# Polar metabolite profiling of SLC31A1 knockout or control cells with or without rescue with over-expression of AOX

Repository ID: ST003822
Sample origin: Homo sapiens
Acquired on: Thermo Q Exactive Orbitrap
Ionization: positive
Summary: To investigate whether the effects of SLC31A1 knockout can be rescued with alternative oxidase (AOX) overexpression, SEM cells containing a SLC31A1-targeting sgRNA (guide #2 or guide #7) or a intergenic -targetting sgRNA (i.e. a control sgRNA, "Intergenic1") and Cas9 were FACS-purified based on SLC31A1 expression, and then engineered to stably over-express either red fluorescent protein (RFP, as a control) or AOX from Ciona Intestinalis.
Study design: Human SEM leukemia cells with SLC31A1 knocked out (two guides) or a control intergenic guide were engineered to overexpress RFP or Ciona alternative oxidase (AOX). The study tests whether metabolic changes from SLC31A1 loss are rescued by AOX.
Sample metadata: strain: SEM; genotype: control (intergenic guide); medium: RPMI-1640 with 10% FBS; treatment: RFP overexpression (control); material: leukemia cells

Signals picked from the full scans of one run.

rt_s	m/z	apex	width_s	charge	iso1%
192	139.050	1.6e5	22	-	-
192	159.076	1.6e5	53	-	-
192	153.066	1.3e5	43	-	-
192	182.092	1.3e5	42	-	-
192	208.108	1.3e5	69	-	-
192	166.107	1.2e5	42	-	-
192	185.158	9.7e4	16	-	-
192	298.111	8.3e4	46	-	-
192	100.063	8.1e4	12	-	-
192	84.044	7.6e4	24	-	-
192	172.116	6.5e4	100	-	-
192	86.060	6.5e4	107	-	-
192	79.029	6.3e4	95	-	-
192	792.548	5.3e4	9	-	-
192	90.091	5.0e4	7	-	-
192	239.175	5.0e4	10	-	-
194	529.015	2.9e5	12	-	-
194	156.066	2.2e5	49	-	-
194	166.103	2.1e5	40	-	-
194	169.061	1.8e5	18	-	-
194	126.055	1.7e5	47	-	-
194	302.050	1.7e5	15	-	-
194	222.032	1.3e5	15	-	-
194	121.040	1.1e5	24	-	-
194	287.123	1.0e5	39	-	-
194	138.079	8.9e4	25	-	-
194	226.119	8.1e4	21	-	-
194	107.060	7.6e4	38	-	-
194	97.102	6.9e4	18	-	-
194	240.152	6.6e4	15	-	-
194	352.320	5.3e4	12	-	-
194	457.303	5.1e4	28	-	-
195	119.060	1.1e5	22	-	-
195	877.911	7.8e4	24	-	-
195	285.108	7.8e4	21	-	-
195	194.092	7.3e4	43	-	-
195	142.050	7.0e4	28	-	-
195	278.145	6.8e4	22	-	-
195	80.049	5.1e4	33	-	-
195	483.907	5.1e4	19	-	-
195	160.060	4.5e4	32	-	-
195	263.069	4.2e4	9	-	-
197	186.089	3.1e5	22	-	-
197	846.897	2.9e5	10	1	36
197	120.068	2.4e5	10	-	-
197	323.104	1.5e5	15	-	-
197	445.951	1.5e5	26	-	-
197	245.065	1.4e5	24	-	-
197	193.078	1.3e5	13	-	-
197	305.097	8.3e4	10	-	-
197	487.004	7.3e4	26	-	-
197	835.599	6.3e4	12	-	-
197	142.086	4.2e4	9	-	-
198	152.071	3.0e5	16	-	-
198	165.066	1.8e5	22	-	-
198	134.060	8.7e4	18	-	-
198	124.076	8.5e4	13	-	-
198	369.091	7.2e4	40	-	-
198	129.066	6.4e4	13	-	-
198	194.085	5.1e4	32	-	-
200	445.944	1.8e5	60	-	-
200	131.034	1.4e5	12	-	-
200	211.088	1.4e5	21	-	-
200	269.046	1.0e5	7	-	-
200	200.092	9.1e4	43	-	-
200	111.493	4.8e4	57	-	-
200	284.124	4.6e4	16	-	-
201	185.084	3.2e5	21	-	-
201	341.096	2.6e5	34	-	-
201	177.066	1.4e5	16	-	-
201	449.968	1.4e5	52	-	-
201	176.092	1.1e5	34	-	-
201	294.108	9.6e4	62	-	-
201	288.071	8.8e4	19	-	-
201	242.066	7.1e4	26	-	-
201	135.055	6.7e4	16	-	-
201	187.099	6.5e4	15	-	-
201	377.144	6.5e4	21	-	-
201	168.079	5.9e4	16	-	-
201	146.117	5.7e4	9	-	-
201	375.091	5.2e4	13	-	-
201	445.051	5.1e4	15	-	-
201	257.112	4.1e4	46	-	-
201	84.620	4.0e4	13	-	-
203	120.068	2.5e5	9	-	-
203	95.060	1.7e5	21	-	-
203	234.133	1.2e5	53	-	-
203	136.063	1.1e5	18	-	-
203	150.055	9.6e4	32	-	-
203	404.074	9.2e4	29	-	-
203	235.007	9.0e4	12	-	-
203	289.065	6.4e4	15	-	-
203	214.107	4.7e4	43	-	-
203	89.059	4.6e4	9	-	-
203	355.112	4.5e4	10	-	-
203	109.076	4.1e4	18	-	-
204	171.076	3.0e5	35	-	-
204	270.061	9.8e4	38	-	-
204	226.075	6.0e4	19	-	-
206	229.082	1.9e5	35	-	-
206	154.073	8.8e4	22	-	-
206	257.186	5.0e4	7	-	-
206	349.067	4.4e4	47	-	-
206	90.091	4.0e4	127	-	-
207	243.097	3.7e4	66	-	-
207	99.055	3.4e4	13	-	-
208	428.949	6.6e4	40	-	-
208	452.321	5.0e4	59	-	-
208	524.371	3.9e4	10	-	-
210	152.082	4.4e4	22	-	-
211	150.027	4.5e4	38	-	-
211	352.320	4.1e4	27	-	-
213	101.074	4.2e4	9	-	-
213	796.579	4.0e4	15	-	-
213	482.404	3.5e4	22	-	-
214	258.061	5.2e4	34	-	-
214	272.088	3.9e4	21	-	-
214	209.102	3.7e4	16	-	-
214	388.253	3.1e4	34	-	-
216	229.118	1.5e5	25	-	-
216	442.036	1.4e5	19	-	-
216	315.122	1.2e5	18	-	-
216	260.084	5.0e4	49	-	-
216	230.248	4.4e4	29	-	-
216	725.526	4.1e4	12	-	-
216	114.055	3.3e4	27	-	-
217	214.090	2.1e5	63	-	-
217	270.315	7.4e4	38	-	-
217	256.969	7.3e4	15	-	-
217	150.112	6.7e4	25	-	-
217	377.261	4.2e4	15	-	-
217	188.128	3.7e4	69	-	-
217	207.017	3.1e4	7	-	-
217	160.097	2.9e4	15	-	-
217	155.107	2.6e4	10	-	-
219	446.018	7.0e4	25	-	-
219	311.185	4.6e4	31	-	-
219	461.206	3.4e4	9	-	-
220	230.066	3.9e5	35	1	11
220	446.225	4.6e4	34	-	-
220	310.110	4.6e4	60	-	-
220	257.055	4.5e4	31	-	-
220	178.050	4.3e4	25	-	-
220	134.081	4.3e4	9	-	-
220	294.116	3.5e4	27	-	-
222	257.186	7.6e4	50	-	-
222	268.104	7.4e4	16	-	-
222	168.089	5.9e4	47	-	-
222	150.063	4.3e4	21	-	-
222	780.581	3.4e4	15	-	-
223	215.066	1.1e5	40	-	-
223	154.050	6.3e4	50	-	-
223	798.628	2.9e4	21	-	-
225	446.002	9.3e4	37	-	-
225	159.113	7.0e4	38	-	-
225	179.082	6.6e4	28	-	-
225	162.103	5.4e4	24	-	-
225	431.092	4.7e4	35	-	-
225	351.081	3.8e4	22	-	-
225	414.229	3.8e4	13	-	-
225	211.108	3.8e4	12	-	-
225	200.165	3.6e4	55	-	-
225	187.180	3.4e4	12	-	-
225	227.212	2.9e4	9	-	-
226	295.210	5.3e4	77	-	-
226	144.175	4.7e4	25	-	-
226	228.232	4.3e4	22	-	-
226	241.150	3.9e4	28	-	-
226	207.124	3.5e4	27	-	-
226	90.217	2.9e4	31	-	-
226	524.096	2.7e4	12	-	-
226	681.476	2.6e4	10	-	-
228	258.074	2.1e5	59	-	-
228	251.047	3.7e4	7	-	-
228	327.118	2.6e4	18	-	-
229	270.097	6.6e4	27	-	-
229	438.377	3.8e4	19	-	-
229	331.113	3.3e4	12	-	-
231	345.118	1.1e5	31	-	-
231	265.062	7.7e4	41	-	-
231	256.966	7.1e4	32	-	-
231	870.939	5.3e4	58	-	-
231	431.035	5.0e4	29	-	-
231	445.722	4.2e4	22	-	-
231	371.314	3.4e4	19	-	-
231	80.049	3.0e4	22	-	-
231	90.547	2.8e4	13	-	-
232	215.102	1.8e5	60	-	-
232	243.061	9.3e4	62	-	-
232	214.119	3.7e4	34	-	-
232	158.100	3.7e4	19	-	-
232	240.143	3.4e4	22	-	-
232	257.051	2.9e4	13	-	-
233	257.091	1.8e5	46	-	-
233	187.079	3.2e4	10	-	-
233	341.042	2.6e4	10	-	-
235	491.982	1.5e5	63	-	-
235	810.001	1.4e5	16	-	-
235	369.109	5.0e4	21	-	-
235	355.063	4.4e4	18	-	-
